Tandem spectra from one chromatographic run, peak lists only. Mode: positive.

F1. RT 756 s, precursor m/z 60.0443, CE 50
{"peaks": [
  {"moz": 60.0443, "i": 1000},
  {"moz": 43.0178, "i": 382},
  {"moz": 42.0338, "i": 13}
]}

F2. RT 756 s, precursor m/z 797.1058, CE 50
{"peaks": [
  {"moz": 402.8641, "i": 1000}
]}

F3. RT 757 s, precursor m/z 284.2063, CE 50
{"peaks": [
  {"moz": 212.3997, "i": 943},
  {"moz": 119.1296, "i": 847},
  {"moz": 104.5256, "i": 938},
  {"moz": 91.0245, "i": 905},
  {"moz": 89.8863, "i": 1000},
  {"moz": 77.1583, "i": 891}
]}

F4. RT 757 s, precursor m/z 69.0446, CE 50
{"peaks": [
  {"moz": 69.0447, "i": 1000}
]}

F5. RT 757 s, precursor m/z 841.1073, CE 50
{"peaks": [
  {"moz": 5981.5684, "i": 944},
  {"moz": 2836.4177, "i": 749},
  {"moz": 2201.6282, "i": 700},
  {"moz": 1054.6036, "i": 690},
  {"moz": 1005.0970, "i": 1000},
  {"moz": 886.1237, "i": 906}
]}

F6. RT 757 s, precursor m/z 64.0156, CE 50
{"peaks": [
  {"moz": 58.4644, "i": 763},
  {"moz": 57.1212, "i": 771},
  {"moz": 56.9754, "i": 860},
  {"moz": 47.9978, "i": 785},
  {"moz": 47.2696, "i": 1000},
  {"moz": 46.0025, "i": 816},
  {"moz": 43.7770, "i": 839},
  {"moz": 43.4770, "i": 771},
  {"moz": 42.5488, "i": 763},
  {"moz": 41.2442, "i": 835}
]}

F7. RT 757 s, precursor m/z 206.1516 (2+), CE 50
{"peaks": [
  {"moz": 348.6017, "i": 240},
  {"moz": 206.1524, "i": 1000},
  {"moz": 178.0109, "i": 224},
  {"moz": 162.3881, "i": 242},
  {"moz": 91.1437, "i": 239},
  {"moz": 89.9936, "i": 246},
  {"moz": 84.0809, "i": 625},
  {"moz": 78.8251, "i": 223},
  {"moz": 58.0651, "i": 361},
  {"moz": 50.9340, "i": 225}
]}

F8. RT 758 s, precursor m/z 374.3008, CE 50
{"peaks": [
  {"moz": 362.3904, "i": 728},
  {"moz": 313.0641, "i": 812},
  {"moz": 228.4211, "i": 1000},
  {"moz": 195.6431, "i": 667},
  {"moz": 102.0799, "i": 696},
  {"moz": 52.7273, "i": 753}
]}

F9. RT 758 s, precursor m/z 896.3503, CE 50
{"peaks": [
  {"moz": 643.7383, "i": 354},
  {"moz": 523.7878, "i": 358},
  {"moz": 323.0004, "i": 357},
  {"moz": 110.0715, "i": 1000}
]}

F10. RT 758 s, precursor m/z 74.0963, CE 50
{"peaks": [
  {"moz": 74.0964, "i": 1000},
  {"moz": 46.0651, "i": 109}
]}

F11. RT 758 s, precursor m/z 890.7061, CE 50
{"peaks": [
  {"moz": 799.4415, "i": 1000},
  {"moz": 462.3048, "i": 816},
  {"moz": 441.3528, "i": 750}
]}

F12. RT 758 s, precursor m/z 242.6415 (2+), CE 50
{"peaks": [
  {"moz": 84.0807, "i": 1000},
  {"moz": 64.2094, "i": 579},
  {"moz": 61.4988, "i": 704},
  {"moz": 59.1657, "i": 608}
]}

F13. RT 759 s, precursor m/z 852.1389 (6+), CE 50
{"peaks": [
  {"moz": 4691.2632, "i": 1000},
  {"moz": 3460.7871, "i": 966},
  {"moz": 2307.5039, "i": 855},
  {"moz": 1033.3405, "i": 761},
  {"moz": 449.7747, "i": 642},
  {"moz": 367.9142, "i": 725}
]}

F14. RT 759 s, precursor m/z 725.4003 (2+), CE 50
{"peaks": [
  {"moz": 1230.8391, "i": 854},
  {"moz": 1038.1433, "i": 1000},
  {"moz": 922.0333, "i": 839},
  {"moz": 914.5062, "i": 847},
  {"moz": 831.4545, "i": 958},
  {"moz": 707.5766, "i": 875},
  {"moz": 682.3174, "i": 955},
  {"moz": 511.2107, "i": 843},
  {"moz": 391.4436, "i": 867},
  {"moz": 248.3849, "i": 847}
]}

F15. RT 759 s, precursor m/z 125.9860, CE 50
{"peaks": [
  {"moz": 108.0446, "i": 780},
  {"moz": 92.0646, "i": 414},
  {"moz": 84.9596, "i": 1000}
]}

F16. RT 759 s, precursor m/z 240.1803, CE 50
{"peaks": [
  {"moz": 93.7224, "i": 919},
  {"moz": 68.5610, "i": 1000},
  {"moz": 65.8492, "i": 857}
]}

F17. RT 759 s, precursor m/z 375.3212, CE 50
{"peaks": [
  {"moz": 315.7379, "i": 930},
  {"moz": 214.5592, "i": 1000},
  {"moz": 214.4175, "i": 837},
  {"moz": 100.5211, "i": 881},
  {"moz": 82.2335, "i": 852},
  {"moz": 64.5302, "i": 820}
]}

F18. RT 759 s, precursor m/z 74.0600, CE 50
{"peaks": [
  {"moz": 74.0600, "i": 52},
  {"moz": 46.0651, "i": 1000}
]}

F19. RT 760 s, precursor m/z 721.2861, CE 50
{"peaks": [
  {"moz": 363.5079, "i": 889},
  {"moz": 168.8385, "i": 1000},
  {"moz": 81.0857, "i": 883}
]}

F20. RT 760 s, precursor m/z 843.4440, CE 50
{"peaks": [
  {"moz": 634.9504, "i": 1000}
]}

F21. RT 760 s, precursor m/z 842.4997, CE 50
{"peaks": [
  {"moz": 504.6826, "i": 297},
  {"moz": 491.7680, "i": 340},
  {"moz": 209.4151, "i": 272},
  {"moz": 156.6360, "i": 263},
  {"moz": 138.8094, "i": 299},
  {"moz": 125.2760, "i": 288},
  {"moz": 110.6932, "i": 278},
  {"moz": 110.0716, "i": 1000}
]}

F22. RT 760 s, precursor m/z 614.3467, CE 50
{"peaks": [
  {"moz": 518.5902, "i": 560},
  {"moz": 209.8381, "i": 486},
  {"moz": 84.0809, "i": 1000},
  {"moz": 77.0738, "i": 526},
  {"moz": 70.0652, "i": 662}
]}

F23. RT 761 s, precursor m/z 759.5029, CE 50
{"peaks": [
  {"moz": 498.5784, "i": 390},
  {"moz": 454.5128, "i": 426},
  {"moz": 400.9329, "i": 351},
  {"moz": 344.1814, "i": 368},
  {"moz": 209.9438, "i": 362},
  {"moz": 141.0476, "i": 370},
  {"moz": 129.1028, "i": 513},
  {"moz": 110.0714, "i": 1000},
  {"moz": 86.0966, "i": 629},
  {"moz": 84.0806, "i": 527}
]}

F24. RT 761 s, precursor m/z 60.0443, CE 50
{"peaks": [
  {"moz": 60.0443, "i": 1000},
  {"moz": 47.9433, "i": 9},
  {"moz": 43.0178, "i": 353},
  {"moz": 42.0338, "i": 17}
]}

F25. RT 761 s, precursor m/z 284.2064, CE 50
{"peaks": [
  {"moz": 168.3934, "i": 1000},
  {"moz": 163.0249, "i": 900},
  {"moz": 94.2489, "i": 819},
  {"moz": 90.0472, "i": 993},
  {"moz": 79.1095, "i": 863},
  {"moz": 74.6545, "i": 922}
]}

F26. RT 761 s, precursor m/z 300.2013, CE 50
{"peaks": [
  {"moz": 204.2111, "i": 754},
  {"moz": 133.1081, "i": 899},
  {"moz": 89.0596, "i": 974},
  {"moz": 56.0185, "i": 893},
  {"moz": 55.9083, "i": 1000}
]}

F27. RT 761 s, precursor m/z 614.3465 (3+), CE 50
{"peaks": [
  {"moz": 555.3191, "i": 999},
  {"moz": 208.6681, "i": 798},
  {"moz": 167.2378, "i": 1000}
]}

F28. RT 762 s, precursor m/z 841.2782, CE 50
{"peaks": [
  {"moz": 803.4590, "i": 1000},
  {"moz": 767.4468, "i": 873},
  {"moz": 608.6161, "i": 880},
  {"moz": 402.9356, "i": 743}
]}

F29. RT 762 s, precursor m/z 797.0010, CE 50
{"peaks": [
  {"moz": 4144.2246, "i": 1000},
  {"moz": 1024.1079, "i": 775}
]}

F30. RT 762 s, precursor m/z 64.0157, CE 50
{"peaks": [
  {"moz": 49.0844, "i": 981},
  {"moz": 45.1620, "i": 1000}
]}

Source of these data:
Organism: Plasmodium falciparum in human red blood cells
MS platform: Thermo Orbitrap Exploris 240
Treatment: vehicle (DMSO)
Time: 8 h
Health: infected
Material: red blood cells
Strain: PfD7-GFP
Sample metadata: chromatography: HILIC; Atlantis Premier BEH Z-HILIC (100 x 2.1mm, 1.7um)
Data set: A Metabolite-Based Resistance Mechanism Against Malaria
